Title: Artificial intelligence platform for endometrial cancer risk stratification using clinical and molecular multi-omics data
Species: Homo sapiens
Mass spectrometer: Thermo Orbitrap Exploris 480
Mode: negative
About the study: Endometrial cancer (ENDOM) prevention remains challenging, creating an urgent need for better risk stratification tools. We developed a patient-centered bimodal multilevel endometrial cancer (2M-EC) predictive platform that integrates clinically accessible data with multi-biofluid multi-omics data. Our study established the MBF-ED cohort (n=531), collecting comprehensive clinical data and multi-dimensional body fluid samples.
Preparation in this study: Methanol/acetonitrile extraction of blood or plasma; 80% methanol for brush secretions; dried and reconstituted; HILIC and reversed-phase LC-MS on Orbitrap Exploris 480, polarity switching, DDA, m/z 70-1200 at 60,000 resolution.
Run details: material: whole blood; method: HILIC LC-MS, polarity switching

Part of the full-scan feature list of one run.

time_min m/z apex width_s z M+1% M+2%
6.99 833.485 1.0e6 3 - - -
6.99 1082.985 9.1e5 5 - - -
6.99 651.009 8.2e5 9 - - -
6.99 942.941 8.1e5 12 - - -
6.99 975.957 7.3e5 5 - - -
6.99 793.022 7.2e5 12 - - -
6.99 606.056 4.7e5 6 - - -
6.99 881.972 4.7e5 11 - - -
7.01 836.976 3.3e6 12 1 24 22
7.01 501.058 3.1e6 9 - - -
7.01 918.979 2.9e6 6 - - -
7.01 750.981 2.7e6 6 - - -
7.01 791.982 2.5e6 5 2 54 -
7.01 762.961 1.8e6 20 - - -
7.01 361.061 1.6e6 19 - - -
7.01 803.962 1.3e6 6 - - -
7.01 525.067 1.3e6 16 - - -
7.01 732.017 1.2e6 7 1 73 -
7.01 840.970 1.1e6 7 - - -
7.01 934.954 9.3e5 6 - - -
7.01 758.967 9.0e5 13 - - -
7.01 524.055 8.8e5 7 - - -
7.01 710.480 8.2e5 12 - - -
7.01 673.029 8.2e5 6 - - -
7.01 746.987 7.8e5 10 - - -
7.01 338.053 7.1e5 9 - - -
7.01 250.031 6.1e5 7 - - -
7.01 198.058 4.9e5 21 - - -
7.01 771.073 4.8e5 10 - - -
7.01 98.025 4.2e5 11 - - -
7.02 99.006 3.9e6 28 - - -
7.02 938.975 2.0e6 5 - - -
7.02 443.064 1.5e6 16 - - -
7.02 211.070 1.2e6 18 - - -
7.02 607.070 9.6e5 9 - - -
7.02 780.944 9.4e5 4 - - -
7.02 582.980 9.1e5 5 - - -
7.02 852.950 8.6e5 14 - - -
7.02 689.072 7.9e5 11 - - -
7.02 954.946 7.3e5 7 - - -
7.02 1024.943 6.9e5 11 - - -
7.02 714.956 6.6e5 9 - - -
7.02 1106.946 5.9e5 9 - - -
7.02 236.016 5.3e5 5 - - -
7.02 340.051 5.2e5 9 - - -
7.02 814.018 5.2e5 4 - - -
7.02 722.971 5.0e5 5 - - -
7.02 764.969 4.7e5 7 - - -
7.02 356.979 4.2e5 9 - - -
7.03 774.967 5.5e6 5 1 22 -
7.03 856.970 4.0e6 5 1 26 -
7.03 588.886 1.8e6 5 - - -
7.03 708.938 1.3e6 5 - - -
7.03 790.941 1.3e6 5 - - -
7.03 768.965 1.2e6 5 - - -
7.03 674.978 1.1e6 5 - - -
7.03 716.925 1.0e6 4 - - -
7.03 1044.936 1.0e6 3 - - -
7.03 664.983 9.9e5 9 - - -
7.03 686.961 9.8e5 5 - - -
7.03 872.943 9.3e5 6 - - -
7.03 476.966 8.2e5 3 - - -
7.03 418.974 7.8e5 5 - - -
7.03 903.953 7.5e5 5 - - -
7.03 911.936 5.3e5 4 - - -
7.03 268.933 5.2e5 5 - - -
7.03 186.038 5.0e5 7 - - -
7.03 478.981 4.2e5 3 - - -
7.04 98.956 1.8e6 5 - - -
7.04 727.962 1.0e6 5 - - -
7.04 821.947 9.5e5 4 - - -
7.04 732.955 8.9e5 5 - - -
7.04 612.960 8.7e5 5 - - -
7.04 568.950 8.4e5 6 - - -
7.04 634.922 4.7e5 3 - - -
7.04 237.049 4.3e5 7 - - -
7.04 341.109 4.3e5 6 - - -
7.05 260.873 3.6e6 5 - - -
7.05 506.883 2.2e6 5 - - -
7.05 424.880 2.1e6 5 - - -
7.05 380.925 1.5e6 5 - - -
7.05 693.967 1.5e6 5 - - -
7.05 238.891 1.2e6 4 - - -
7.05 216.919 1.0e6 5 - - -
7.05 862.947 9.4e5 5 - - -
7.05 798.927 9.2e5 6 - - -
7.05 850.967 7.8e5 5 - - -
7.05 500.977 7.4e5 6 - - -
7.05 404.944 6.4e5 5 - - -
7.05 216.910 5.8e5 4 - - -
7.05 814.960 5.1e5 6 - - -
7.05 735.949 4.8e5 5 - - -
7.05 97.960 4.3e5 3 - - -
7.06 197.054 7.0e6 22 - - -
7.06 279.058 2.7e6 21 - - -
7.06 342.877 2.7e6 5 - - -
7.06 298.922 2.6e6 5 - - -
7.06 544.932 2.1e6 5 - - -
7.06 118.942 2.0e6 5 - - -
7.06 178.963 2.0e6 5 - - -
7.06 626.934 1.9e6 5 - - -
7.06 611.964 1.8e6 5 - - -
7.06 462.928 1.4e6 5 - - -
7.06 670.889 1.3e6 5 - - -
7.06 645.959 7.9e5 5 - - -
7.06 524.996 7.6e5 21 - - -
7.06 486.947 7.1e5 7 - - -
7.06 240.938 6.9e5 5 - - -
7.06 817.954 6.2e5 4 - - -
7.06 888.921 4.9e5 5 - - -
7.06 704.944 4.7e5 5 - - -
7.06 242.000 4.5e5 17 - - -
7.07 338.986 5.2e5 4 - - -
7.07 800.471 4.5e5 5 - - -
7.08 532.983 7.1e5 19 - - -
7.08 346.019 6.6e5 16 - - -
7.08 364.979 5.8e5 6 - - -
7.08 322.941 5.5e5 5 - - -
7.08 216.071 5.0e5 14 - - -
7.08 820.955 4.3e5 7 - - -
7.09 236.065 1.0e6 12 - - -
7.09 942.997 6.8e5 11 - - -
7.09 876.970 4.4e5 10 - - -
7.10 897.947 9.1e5 9 - - -
7.10 811.949 8.5e5 10 - - -
7.10 770.945 6.7e5 10 - - -
7.10 795.037 4.7e5 11 - - -
7.12 141.011 3.4e6 13 - - -
7.12 614.986 1.3e6 15 - - -
7.12 676.965 9.2e5 4 - - -
7.12 74.025 8.9e5 8 - - -
7.12 966.959 6.1e5 13 - - -
7.13 345.016 5.7e6 18 - - -
7.13 696.990 2.0e6 13 - - -
7.13 712.964 6.1e5 14 - - -
7.13 239.077 5.9e5 9 - - -
7.13 946.936 5.6e5 5 - - -
7.13 426.961 5.3e5 19 - - -
7.13 647.972 5.2e5 4 - - -
7.13 591.971 5.0e5 10 - - -
7.13 1032.931 4.7e5 9 - - -
7.13 630.960 4.2e5 14 - - -
7.14 255.060 5.9e6 25 - - -
7.14 119.017 1.6e6 17 - - -
7.14 325.114 9.4e5 7 - - -
7.14 721.959 7.1e5 18 - - -
7.14 856.945 6.9e5 11 - - -
7.14 130.088 5.1e5 15 - - -
7.14 893.952 5.1e5 11 - - -
7.15 508.965 9.7e5 19 - - -
7.15 627.976 8.9e5 7 - - -
7.15 101.061 5.3e5 19 - - -
7.16 450.980 6.3e5 13 - - -
7.16 442.993 5.8e5 18 - - -
7.16 905.933 4.6e5 8 - - -
7.16 794.966 4.6e5 13 - - -
7.16 729.977 4.4e5 11 - - -
7.17 285.990 2.4e6 23 - - -
7.17 950.928 5.7e5 13 - - -
7.17 815.943 4.8e5 15 - - -
7.17 688.944 4.8e5 15 - - -
7.17 774.941 4.3e5 11 - - -
7.18 99.006 5.3e6 11 - - -
7.18 181.010 3.2e6 22 1 7 -
7.18 741.957 4.6e5 12 - - -
7.20 680.958 1.0e6 21 - - -
7.22 346.056 1.8e6 13 1 14 -
7.24 868.926 4.3e5 12 - - -
7.27 343.002 2.1e6 6 1 12 -
7.27 589.011 4.2e5 4 - - -
7.28 425.005 1.2e6 5 - - -
7.28 507.008 7.1e5 5 - - -
7.29 154.948 3.4e6 3 - - -
7.29 116.929 2.2e6 4 - - -
7.30 196.994 4.5e6 3 - - -
7.30 232.925 2.0e6 3 - - -
7.30 182.032 2.0e6 5 - - -
7.30 165.006 1.2e6 3 - - -
7.30 256.961 1.2e6 3 - - -
7.30 178.984 1.1e6 3 - - -
7.30 173.958 1.0e6 3 - - -
7.30 194.906 9.5e5 3 - - -
7.30 134.047 9.1e5 7 - - -
7.30 221.031 8.0e5 2 - - -
7.30 72.993 7.0e5 3 - - -
7.30 174.955 6.8e5 3 - - -
7.30 128.035 6.8e5 3 - - -
7.30 78.919 6.0e5 3 - - -
7.30 155.947 4.9e5 3 - - -
7.30 101.024 4.9e5 21 - - -
7.31 195.051 3.7e6 3 - - -
7.31 145.062 3.6e6 2 - - -
7.31 283.264 1.0e6 13 - - -
7.31 94.981 8.4e5 2 - - -
7.31 127.051 8.0e5 3 - - -
7.31 135.030 7.7e5 3 - - -
7.31 104.035 7.2e5 3 - - -
7.31 165.041 7.0e5 3 - - -
7.31 174.089 6.3e5 2 - - -
7.31 118.051 6.3e5 2 - - -
